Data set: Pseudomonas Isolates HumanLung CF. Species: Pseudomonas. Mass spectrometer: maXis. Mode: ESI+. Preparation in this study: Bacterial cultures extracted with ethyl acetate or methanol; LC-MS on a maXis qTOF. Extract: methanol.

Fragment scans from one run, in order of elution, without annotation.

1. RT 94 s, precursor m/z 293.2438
<mz>49.8996 140.1058 142.1228 158.1116 160.1043 160.1321 161.1374 166.9997 188.0257 221.0176 221.1093 222.1164 236.9025 253.9566 273.0514 273.2172 274.2439 293.2413</mz>
<intensity>6 11 11 9 6 100 6 6 7 6 6 5 8 6 6 20 8 65</intensity>

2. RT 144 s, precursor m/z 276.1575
<mz>115.0860 118.0462 211.0924 213.9174 214.9138 223.9262 228.0208 231.9342 235.9452 240.7772 250.0278 250.9315 254.9122 257.0482 258.2438 269.1336 274.2102 276.1590</mz>
<intensity>9 7 8 8 7 7 7 7 7 9 7 7 7 9 7 9 10 100</intensity>

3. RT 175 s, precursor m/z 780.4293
<mz>260.1319 438.1368 457.7539 483.1546 516.4944 537.2875 575.3560 584.9455 670.8851 714.9001 758.9534 759.4092 759.9039 764.9894 766.4154 771.2206 771.4320 780.4251</mz>
<intensity>2 2 2 2 2 3 3 3 4 3 2 3 3 3 5 2 3 100</intensity>

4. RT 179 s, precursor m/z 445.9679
<mz>134.1056 137.1317 138.0629 158.8857 168.0092 190.2312 194.0981 233.1387 255.1599 280.9225 284.9319 300.9462 327.8874 351.2168 360.0794 366.2409 400.9576 410.9716</mz>
<intensity>60 50 58 71 53 60 48 52 47 53 46 100 46 49 46 48 47 58</intensity>

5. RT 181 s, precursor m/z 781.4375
<mz>131.0858 534.2383 594.8030 611.8115 612.3005 612.8191 634.0565 667.3898 667.8114 716.9331 722.4095 733.3764 747.8608 758.9219 759.9176 761.4323 772.4237 781.4318</mz>
<intensity>2 3 3 4 3 3 3 3 4 3 3 3 3 3 4 4 6 100</intensity>

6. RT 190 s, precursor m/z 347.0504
<mz>65.9959 168.0081 173.0497 175.9355 190.0287 191.0345 241.2357 246.0016 247.0103 247.0900 248.0932 257.0654 269.0730 270.0789 303.0629 331.2174 345.2055 347.0495</mz>
<intensity>2 3 3 3 9 3 3 27 4 3 2 4 8 2 4 2 3 100</intensity>

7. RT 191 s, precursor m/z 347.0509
<mz>116.9720 155.1052 190.0313 225.9493 240.2310 241.0026 242.1282 243.0527 244.1852 245.9994 262.2709 271.0497 275.7575 303.0564 304.0680 315.2362 328.2154 347.0491</mz>
<intensity>3 4 8 3 4 3 3 5 4 26 4 3 4 9 5 4 3 100</intensity>

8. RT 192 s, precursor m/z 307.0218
<mz>100.9523 120.0464 136.0628 141.9772 142.9828 175.0305 177.8330 195.0390 203.0261 204.0250 219.9861 220.9908 261.0160 262.0145 262.0374 263.0211 305.1545 307.0201</mz>
<intensity>4 6 5 10 4 4 3 3 25 5 35 4 18 4 4 5 4 100</intensity>

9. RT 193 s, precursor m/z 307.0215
<mz>136.0607 141.9775 172.0451 175.0314 200.1799 203.0279 219.9863 220.9908 222.9982 229.0383 261.0122 263.0191 298.0953 302.1557 303.1665 305.1560 305.1818 307.0206</mz>
<intensity>4 3 3 3 2 10 11 3 2 4 11 3 2 2 2 4 5 100</intensity>

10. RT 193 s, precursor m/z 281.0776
<mz>87.9899 100.0196 119.0471 135.1261 146.0661 148.1609 160.0768 171.0614 180.0486 186.0504 190.0311 199.0750 205.0742 222.1908 236.0186 238.1417 254.1409 279.1880</mz>
<intensity>31 76 30 34 39 30 80 100 31 35 43 39 41 31 36 33 40 55</intensity>

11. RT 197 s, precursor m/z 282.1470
<mz>100.9569 126.9703 150.9687 153.1622 195.1194 200.0501 201.0750 210.0873 212.0693 217.0376 226.0329 240.0678 241.1167 248.0869 258.0826 260.0767 280.2613 282.1458</mz>
<intensity>10 9 10 10 9 9 13 9 10 9 9 34 10 9 14 9 12 100</intensity>

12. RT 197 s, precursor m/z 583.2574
<mz>236.0947 252.1461 260.1618 280.1414 304.1194 307.1620 319.1238 342.1600 344.1780 356.1722 387.1564 465.2263 481.2086 521.2516 550.2249 568.2290 570.2269 583.2520</mz>
<intensity>7 12 23 8 26 8 7 9 9 10 8 8 11 10 7 10 9 100</intensity>

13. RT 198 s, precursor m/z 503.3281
<mz>84.9684 140.8991 148.0614 177.0351 239.0172 244.1693 244.2000 245.1682 255.1629 260.1632 261.1676 282.1509 318.2778 321.2094 369.0256 385.9371 429.9828 463.2372</mz>
<intensity>6 8 6 6 8 89 9 17 6 100 29 9 6 8 6 9 6 6</intensity>

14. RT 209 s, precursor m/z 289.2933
<mz>97.0903 107.0889 116.1072 133.0443 155.9947 167.0024 175.0591 189.0831 221.1420 225.9912 226.2545 247.8803 253.7793 265.0591 272.1941 273.2216 287.1823 289.2917</mz>
<intensity>11 10 15 11 11 10 11 10 10 10 10 10 14 10 10 17 100 34</intensity>

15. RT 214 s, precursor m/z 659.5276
<mz>171.0327 194.0042 211.0984 230.7512 321.2917 339.3460 343.2214 349.1359 356.9793 361.2258 362.2276 363.2250 364.2306 365.2356 366.3138 562.7552 610.2078 657.1200</mz>
<intensity>5 6 5 5 5 6 5 5 5 100 12 36 9 10 5 6 5 6</intensity>

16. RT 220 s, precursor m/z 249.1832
<mz>59.0051 92.0541 98.9855 107.0837 135.1182 136.1154 146.9065 149.1338 153.1254 171.0715 177.1305 183.1227 191.1797 200.2332 209.1863 233.1876 247.1197 249.1808</mz>
<intensity>5 5 6 5 16 4 5 13 5 5 5 6 5 6 8 8 5 100</intensity>

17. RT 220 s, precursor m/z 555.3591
<mz>198.0892 270.1844 271.1863 286.1795 287.1828</mz>
<intensity>4 68 20 100 20</intensity>

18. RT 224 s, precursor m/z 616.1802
<mz>245.1188 290.2326 292.1667 293.1665 347.3008 348.3037 349.1874 349.3150 391.7282 409.1866 425.9697 498.1479 500.4729 557.1609 558.1638 559.1568 614.1812 616.1719</mz>
<intensity>7 7 48 17 100 46 7 9 9 7 7 13 7 28 12 14 12 46</intensity>

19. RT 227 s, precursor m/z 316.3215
<mz>87.8723 125.8720 130.0629 146.0565 170.1048 183.9341 185.8902 241.1354 257.1949 290.9654 296.3285 297.2884 297.3264 313.3479 314.2104 314.2690 314.3613 316.3210</mz>
<intensity>5 5 5 6 5 6 5 5 5 6 7 5 7 5 10 5 9 100</intensity>

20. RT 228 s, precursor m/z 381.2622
<mz>86.9070 161.8311 171.0623 172.0619 173.0734 174.1693 237.2949 244.0516 248.9812 277.9956 294.0655 295.1223 295.2062 322.2054 339.9140 357.9194 370.1161 381.2605</mz>
<intensity>3 3 16 4 3 3 3 2 3 3 2 3 2 3 2 4 3 100</intensity>

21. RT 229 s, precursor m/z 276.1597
<mz>89.9114 97.0786 146.0572 159.0664 160.8026 175.0623 186.0937 188.0742 188.0968 189.0722 202.0865 216.1026 244.7515 267.2047 274.1448 274.1793 274.2431 276.1582</mz>
<intensity>8 7 18 8 7 54 8 13 7 9 16 7 9 9 17 100 7 83</intensity>

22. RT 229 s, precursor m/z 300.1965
<mz>62.0090 95.0851 103.0731 139.1428 147.0681 158.0604 159.0658 170.0711 184.0765 186.9497 200.1038 208.0478 216.1026 257.2441 267.1884 268.1682 298.1741 300.1950</mz>
<intensity>5 6 7 5 5 14 8 6 7 7 5 7 5 13 5 10 8 100</intensity>

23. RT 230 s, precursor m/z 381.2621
<mz>101.9712 117.0324 126.9840 127.0355 150.0901 151.0227 171.0624 173.0776 233.2513 241.1911 250.1443 279.1149 297.2645 303.1803 316.8989 332.2180 342.2365 381.2609</mz>
<intensity>3 3 3 3 3 3 13 4 3 3 3 3 3 3 3 3 3 100</intensity>

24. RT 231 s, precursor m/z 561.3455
<mz>82.9902 190.7999 193.9738 249.2325 250.1191 272.2122 288.8380 288.9192 292.1669 293.1698 293.2072 294.1796 295.1876 312.1494 460.0103 496.2271 498.0238 544.7574</mz>
<intensity>7 6 8 7 8 8 6 15 92 20 68 100 12 7 7 7 7 7</intensity>

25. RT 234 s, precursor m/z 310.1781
<mz>86.0264 133.1007 158.0568 159.0690 162.1048 207.0848 250.1884 252.9877 270.2676 271.2170 271.9548 272.2027 294.3285 295.3158 296.3299 310.1780</mz>
<intensity>8 7 9 7 7 7 7 9 6 8 7 8 7 6 6 100</intensity>

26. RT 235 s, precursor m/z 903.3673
<mz>191.0226 270.9680 288.1994 333.1617 348.3110 348.3667 376.1042 377.1544 437.2049 544.1587 555.5613 601.1097 614.1779 616.1027 616.1760 617.1780 620.2010 903.3654</mz>
<intensity>6 7 6 8 7 7 8 6 8 6 8 7 16 7 100 28 7 30</intensity>

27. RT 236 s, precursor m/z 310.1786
<mz>82.9086 87.1186 146.0267 146.0565 172.0672 200.7602 204.9884 225.8657 235.1666 246.7415 252.9053 270.1727 272.1974 274.8861 289.7348 289.8531 296.3307 310.1757</mz>
<intensity>7 7 8 7 8 9 6 6 9 7 7 6 11 7 7 10 15 100</intensity>

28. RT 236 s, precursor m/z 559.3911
<mz>221.7728 270.1847 271.1834 272.2006 273.2028 288.1944 289.1981 290.1975 302.8201</mz>
<intensity>5 16 8 88 29 100 16 9 4</intensity>

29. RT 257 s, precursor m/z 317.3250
<mz>64.0547 106.0907 112.1109 125.8408 134.9966 200.9266 230.1712 239.1838 256.1559 259.1389 264.1175 282.9675 284.0731 290.9758 298.3101 315.2238 315.3777 317.3259</mz>
<intensity>12 10 12 11 10 11 13 13 11 10 14 11 12 11 14 100 10 67</intensity>

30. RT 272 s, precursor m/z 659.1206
<mz>122.8611 134.9989 145.1179 162.0186 168.0043 197.0434 198.0478 211.0553 225.0935 252.1004 266.1132 281.1381 282.1404 349.3187 402.9765 513.0812 657.1132 659.1192</mz>
<intensity>8 12 9 8 14 42 10 12 9 8 9 66 29 10 8 18 9 100</intensity>

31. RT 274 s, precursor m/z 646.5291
<mz>263.0447 288.9290 318.2495 320.1956 321.1999 323.2131 349.0089 349.3168 350.3211 384.0516 412.9989 500.1568 500.5618 514.8766 541.2748 550.0497 635.1343 644.1667</mz>
<intensity>5 6 6 38 13 5 7 100 23 5 6 5 6 5 6 5 5 17</intensity>

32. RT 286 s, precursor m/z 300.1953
<mz>124.8406 136.9966 159.0672 173.0812 175.0642 176.0683 186.0842 213.2108 257.2509 263.2127 265.7722 275.2650 276.1277 283.0777 290.2260 298.0551 298.2144 300.1945</mz>
<intensity>5 5 9 4 20 5 8 4 7 5 4 4 5 5 5 4 46 100</intensity>

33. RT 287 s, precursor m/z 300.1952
<mz>100.9290 146.0598 149.1384 158.8456 159.0691 160.0701 172.0722 174.0537 175.0652 188.0685 198.0964 199.1002 219.1523 241.0829 269.1238 298.1466 298.2164 300.1951</mz>
<intensity>8 13 10 8 22 9 8 8 13 12 9 8 8 8 8 8 97 100</intensity>

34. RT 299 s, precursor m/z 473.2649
<mz>120.9667 164.0042 195.0031 239.2431 297.8721 304.0957 313.2756 314.2838 335.2533 341.8024 353.2556 388.8671 415.2224 415.2838 433.2299 434.2285 451.7477 473.2670</mz>
<intensity>13 13 11 14 13 13 60 12 11 11 10 13 17 11 100 18 19 12</intensity>

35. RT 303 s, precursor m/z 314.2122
<mz>158.0019 158.0585 159.0667 160.0716 172.0738 175.0611 177.0646 183.0700 184.0744 187.9333 210.9395 212.1103 256.1816 296.3286 297.3289 312.1954 312.2318 314.2112</mz>
<intensity>2 3 5 2 2 3 2 4 3 2 2 2 2 19 6 3 8 100</intensity>

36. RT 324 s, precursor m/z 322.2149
<mz>46.9113 93.9828 122.0553 160.1284 186.0505 187.9715 201.0029 205.0770 223.2005 231.1716 264.9850 265.8862 283.0815 296.9286 299.1132 314.2977 320.2234 322.2145</mz>
<intensity>8 9 8 9 8 9 7 8 9 8 8 7 8 9 8 9 8 100</intensity>

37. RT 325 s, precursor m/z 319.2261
<mz>97.8605 121.8773 132.8553 142.1183 159.0657 160.0704 162.0599 163.0562 175.0623 186.0948 192.9967 242.0171 289.1461 299.2715 310.0230 316.2269 317.2296 319.2304</mz>
<intensity>5 5 5 5 8 10 5 8 5 6 5 7 5 5 5 21 100 8</intensity>

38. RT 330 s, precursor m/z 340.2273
<mz>156.0792 158.0561 171.9263 184.0735 186.0505 186.0903 195.7791 198.0951 200.1040 202.0847 216.1183 277.7405 282.1407 283.1417 322.3165 322.3484 324.3483 340.2255</mz>
<intensity>6 6 6 5 10 6 5 11 5 5 5 7 5 6 5 15 5 100</intensity>

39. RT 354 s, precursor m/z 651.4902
<mz>168.0069 179.8235 193.1903 212.9700 226.9511 292.0970 326.2474 327.1689 327.2470 328.2525 387.2367 412.8177 417.2522 482.8448 527.8525 543.0919 560.9773 599.0287</mz>
<intensity>7 7 6 6 7 8 100 8 22 8 7 8 6 9 11 9 7 7</intensity>

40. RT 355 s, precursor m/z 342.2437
<mz>133.0824 148.9224 159.0632 160.0694 161.0854 171.0430 172.0738 175.0647 184.0751 198.0943 222.0901 268.1685 322.3414 323.3580 327.2069 336.2741 340.2271 342.2418</mz>
<intensity>4 4 16 4 6 4 7 4 4 5 4 4 7 5 4 5 4 100</intensity>

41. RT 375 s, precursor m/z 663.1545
<mz>214.0857 247.2328 258.9918 276.9282 286.1792 289.0060 290.0096 294.9390 334.9913 387.0320 484.1532 485.1187 485.1637 562.0999 606.0277 661.1481 661.2531 663.1466</mz>
<intensity>16 11 11 24 57 14 11 19 15 12 11 12 10 32 10 12 11 100</intensity>

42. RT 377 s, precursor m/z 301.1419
<mz>157.0579 175.0617 186.0505 202.0819 204.9259 208.8840 226.9227 237.1542 242.0542 248.9922 256.7710 261.1093 271.8204 286.2639 297.8928 299.0670 299.1562 301.1400</mz>
<intensity>2 5 3 3 2 2 2 2 2 2 2 2 3 2 2 3 4 100</intensity>

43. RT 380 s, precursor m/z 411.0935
<mz>135.1147 136.9317 243.8065 307.8654 314.2767 321.7383 354.2931 355.4175 360.2426 371.1548 371.8988 375.1482 388.8993 391.3669 406.6639 409.1825 409.2601 411.0925</mz>
<intensity>4 4 4 4 4 6 4 4 4 5 4 6 4 4 5 6 4 100</intensity>

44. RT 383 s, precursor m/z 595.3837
<mz>135.0089 181.8921 201.0737 267.1468 285.1948 288.1526 295.1899 315.1699 397.8254 400.2141 415.6652 444.2943 505.8972 509.2665 524.7265 562.8978 573.1881 595.3817</mz>
<intensity>4 4 4 5 4 5 5 5 4 4 4 4 4 5 5 4 6 100</intensity>

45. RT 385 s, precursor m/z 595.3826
<mz>132.8783 165.9117 193.0438 228.1323 232.0922 264.1728 273.0784 274.2139 287.1465 310.9171 314.2484 415.8514 434.8620 454.8108 469.1325 505.7625 574.8942 595.3807</mz>
<intensity>6 5 5 6 7 8 6 5 7 8 6 5 5 5 6 6 7 100</intensity>

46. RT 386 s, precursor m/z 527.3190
<mz>133.0795 136.0739 156.9408 165.0850 166.0938 211.1271 265.9674 275.7151 282.9511 288.2098 357.1931 379.0661 411.0412 464.3269 466.9846 481.1721 525.2841 527.3170</mz>
<intensity>4 3 3 3 3 8 4 3 4 4 7 4 4 4 4 3 15 100</intensity>

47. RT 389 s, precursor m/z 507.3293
<mz>135.1153 153.1274 171.1367 173.8678 189.1472 190.1549 199.0951 200.1043 301.0851 323.2571 341.2659 359.2774 362.9594 433.2415 436.9477 451.7738 505.3272 507.3280</mz>
<intensity>5 7 18 3 10 5 3 4 3 3 4 4 4 3 3 4 4 100</intensity>

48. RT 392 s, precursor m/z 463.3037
<mz>128.0468 144.0748 170.9676 173.0762 200.0618 200.0956 210.1138 260.9968 291.2271 297.1515 303.0663 373.7157 376.2625 401.2610 413.7157 460.2631 461.2917 463.2999</mz>
<intensity>4 5 4 4 4 4 4 5 4 4 5 4 4 5 5 4 4 100</intensity>

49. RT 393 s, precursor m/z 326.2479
<mz>101.1011 133.0847 135.0082 159.0768 172.0746 184.0341 184.0744 185.0822 186.0891 188.0691 216.0969 219.1260 227.2164 242.1563 251.8655 282.3520 304.6720 326.2490</mz>
<intensity>7 6 6 8 12 5 9 10 7 6 11 5 5 6 6 6 5 100</intensity>

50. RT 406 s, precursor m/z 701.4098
<mz>85.0327 170.0503 211.1318 226.9500 315.1036 316.1101 357.1923 383.7166 409.2903 410.2885 431.8997 561.4899 563.4976 564.4963 617.3300 652.8827 699.4926 701.4026</mz>
<intensity>5 4 12 4 12 4 5 5 12 6 4 7 15 10 4 4 6 100</intensity>

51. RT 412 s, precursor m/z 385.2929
<mz>140.0692 149.8976 154.9306 181.1545 212.2591 217.9582 226.2097 245.8922 247.0135 257.1631 312.8915 316.1485 331.1491 342.0010 349.1246 383.2726 385.2899</mz>
<intensity>8 8 12 9 11 8 8 8 8 9 11 9 9 10 9 8 100</intensity>

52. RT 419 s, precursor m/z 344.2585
<mz>99.0569 120.0456 135.0035 160.0366 173.1127 175.0623 178.0561 188.0710 191.0638 192.9386 207.9446 253.2567 270.1825 299.0889 342.1740 342.2402 342.3004 344.2585</mz>
<intensity>6 6 7 7 6 6 6 13 6 7 6 9 6 8 8 100 6 66</intensity>

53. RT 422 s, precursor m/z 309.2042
<mz>60.0876 95.9761 111.1141 145.9796 149.0316 171.9706 175.0659 199.0666 213.0889 218.1197 221.1608 256.7995 267.0519 276.0915 283.3290 290.8026 294.1884 309.2037</mz>
<intensity>2 2 3 3 3 3 3 3 3 3 3 4 3 3 4 3 3 100</intensity>

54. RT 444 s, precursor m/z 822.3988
<mz>127.1095 149.1263 226.9524 256.9557 288.9191 340.3177 513.3882 558.8628 575.4980 577.4995 582.2828 585.6437 626.1162 761.2576 818.5460 818.6240 820.4026 822.3918</mz>
<intensity>6 5 5 7 6 5 5 6 7 5 5 6 6 7 8 5 13 100</intensity>

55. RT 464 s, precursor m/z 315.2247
<mz>109.1019 146.0573 175.0611 186.0523 189.0725 200.0702 200.1040 201.2258 208.1141 216.1087 227.0726 261.9717 273.0618 298.2638 312.1742 313.2039 313.3593 315.2220</mz>
<intensity>11 9 25 8 8 7 10 9 10 9 10 12 7 8 8 13 9 100</intensity>

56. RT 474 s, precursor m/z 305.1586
<mz>141.0695 149.0196 172.9428 175.0608 180.2266 199.1707 222.0398 242.1751 246.8887 274.1348 281.1366 285.1777 291.7028 303.1235 303.1499 305.1571</mz>
<intensity>9 11 10 12 9 9 8 9 9 12 9 10 8 11 11 100</intensity>

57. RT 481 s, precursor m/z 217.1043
<mz>82.0143 149.1045 163.1451 174.9686 175.2239 183.9908 186.9308 194.0817 201.1269 215.1240 217.1029</mz>
<intensity>7 6 4 5 4 6 5 5 5 4 100</intensity>

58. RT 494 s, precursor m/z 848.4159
<mz>200.9834 270.9740 305.9310 314.2945 422.0787 506.2552 530.2054 550.2008 572.0263 593.8010 624.0829 641.9188 765.2941 782.4914 795.9231 832.8681 846.4022 848.4169</mz>
<intensity>6 6 6 7 8 8 6 6 7 6 7 7 6 6 8 6 11 100</intensity>

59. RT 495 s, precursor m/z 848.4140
<mz>157.0854 266.0420 289.0413 339.1594 340.2779 399.8834 437.2469 447.2302 478.2262 578.5209 646.9086 756.7420 786.8159 796.7985 801.1515 845.4980 846.4136 848.4084</mz>
<intensity>8 7 6 6 6 6 6 8 6 6 7 6 7 8 6 10 12 100</intensity>

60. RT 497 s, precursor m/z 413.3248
<mz>129.9857 154.9429 192.9081 210.9662 216.9165 220.8700 228.1440 228.9731 229.0134 246.9947 254.1630 268.2888 273.0714 296.1505 394.7548 411.3386 413.3226</mz>
<intensity>6 10 6 6 9 9 5 11 6 7 7 8 6 9 6 6 100</intensity>

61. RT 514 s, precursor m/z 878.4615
<mz>153.1256 165.0517 226.9527 270.0193 306.9792 362.9157 415.8108 694.2045 715.1361 760.4738 762.4951 836.4888 862.4096 871.8250 874.4163 875.4105 876.4526 878.4556</mz>
<intensity>8 8 6 7 7 6 6 7 6 6 6 6 7 6 14 11 24 100</intensity>

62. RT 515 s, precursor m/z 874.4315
<mz>137.1017 198.9798 200.9493 220.9353 226.9516 329.1322 468.9342 514.8822 554.5399 615.4762 687.9279 690.8796 732.4304 753.0627 785.9230 791.4828 806.8099 807.6579</mz>
<intensity>100 68 81 65 95 84 74 67 82 67 68 77 98 74 68 70 67 84</intensity>

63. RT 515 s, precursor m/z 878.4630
<mz>234.8711 289.9826 329.1685 396.2038 475.2939 604.9363 637.6710 679.7440 751.7643 762.4949 793.4943 808.5182 874.4055 874.4429 875.0952 876.4464 876.5309 878.4583</mz>
<intensity>4 5 4 4 4 5 5 5 4 4 4 4 5 6 5 18 6 100</intensity>

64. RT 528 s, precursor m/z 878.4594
<mz>322.9246 336.1799 469.9176 481.2380 575.2908 609.9090 661.7144 671.9904 679.1841 760.4966 793.0967 809.5768 843.0629 862.5742 874.4504 875.4456 876.4489 878.4581</mz>
<intensity>13 9 9 10 11 9 9 9 9 11 14 10 12 10 19 25 83 100</intensity>

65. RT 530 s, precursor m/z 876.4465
<mz>107.0707 226.9470 247.2455 265.2510 301.2026 443.1501 481.9453 612.1812 689.9393 736.4949 737.5121 746.3625 791.4837 842.0348 872.4812 873.6129 874.4375 876.4411</mz>
<intensity>5 8 4 4 5 5 4 4 5 7 5 6 5 5 4 6 13 100</intensity>

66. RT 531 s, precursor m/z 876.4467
<mz>227.9462 293.9911 368.1826 425.0474 437.1889 514.2237 588.6486 613.3335 673.5694 793.9932 822.8325 848.4522 864.8135 872.4309 873.2538 873.5383 874.4474 876.4407</mz>
<intensity>4 5 4 4 6 5 6 5 4 4 5 4 4 5 5 5 24 100</intensity>

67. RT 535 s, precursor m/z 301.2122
<mz>111.1169 115.0715 134.1153 138.1336 146.0607 153.0471 186.0536 229.0472 245.2225 255.1386 257.2503 258.2509 259.2517 276.2646 298.2095 299.1193 299.2790 301.2103</mz>
<intensity>7 7 6 7 7 6 7 7 6 7 6 22 7 6 7 11 8 100</intensity>

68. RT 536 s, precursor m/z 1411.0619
<mz>164.0107 550.4973 551.5047 552.5085 553.3878 553.5020 557.3041 575.5095 576.5173 577.5164 578.5207 579.5234 692.5202 718.5354 719.5445 719.5919 1408.0505 1411.0570</mz>
<intensity>7 6 66 53 6 10 6 13 7 100 46 26 8 14 8 9 15 7</intensity>

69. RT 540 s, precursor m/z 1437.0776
<mz>409.0872 410.1748 444.7429 467.1567 486.8892 551.4958 552.5035 575.4995 576.5101 577.5181 578.5176 579.5193 715.5398 718.5316 719.5520 740.5134 741.5123 742.5079</mz>
<intensity>10 12 10 11 13 30 13 20 11 88 100 27 11 19 12 25 14 19</intensity>

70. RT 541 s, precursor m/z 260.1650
<mz>127.0739 137.1041 144.0845 146.0617 147.0628 157.0979 158.0571 175.0622 176.0642 187.1161 188.0745 198.8593 200.1380 217.1456 258.1010 258.1484 258.1920 260.1640</mz>
<intensity>4 4 3 5 4 5 5 25 4 5 13 5 4 4 3 10 5 100</intensity>

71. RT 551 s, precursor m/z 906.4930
<mz>271.8864 408.0617 427.2902 455.2737 480.2432 535.4688 564.7875 577.2108 718.5536 762.5098 802.3295 902.4629 903.4636 903.5637 904.4800 904.5575 904.6184 906.4885</mz>
<intensity>6 7 9 6 6 7 6 6 8 12 6 16 13 14 37 12 7 100</intensity>

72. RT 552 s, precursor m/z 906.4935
<mz>143.1545 306.9583 313.3426 339.2326 350.8670 441.0871 456.3098 480.2486 630.5209 700.8156 736.4927 770.8408 774.5051 902.4840 903.4641 903.5662 904.4700 906.4894</mz>
<intensity>9 10 8 9 8 9 8 8 8 9 11 10 8 15 20 9 51 100</intensity>

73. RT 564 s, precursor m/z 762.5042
<mz>119.0973 125.0015 167.9777 184.0728 185.0738 327.2221 415.2209 416.2233 437.1998 506.2546 575.5103 576.4991 709.5500 758.5776 759.5699 760.4798 760.5844 762.5004</mz>
<intensity>7 12 8 94 8 13 9 8 10 9 7 6 7 21 19 17 59 100</intensity>

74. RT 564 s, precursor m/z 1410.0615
<mz>436.2841 549.4846 550.4890 551.5023 552.5047 553.5080 567.1499 575.5027 576.5095 577.5186 578.5236 692.5218 693.5242 718.5356 720.5228 762.5104 763.4876 1410.0421</mz>
<intensity>7 10 7 100 37 13 6 7 8 81 27 7 8 17 7 7 7 14</intensity>
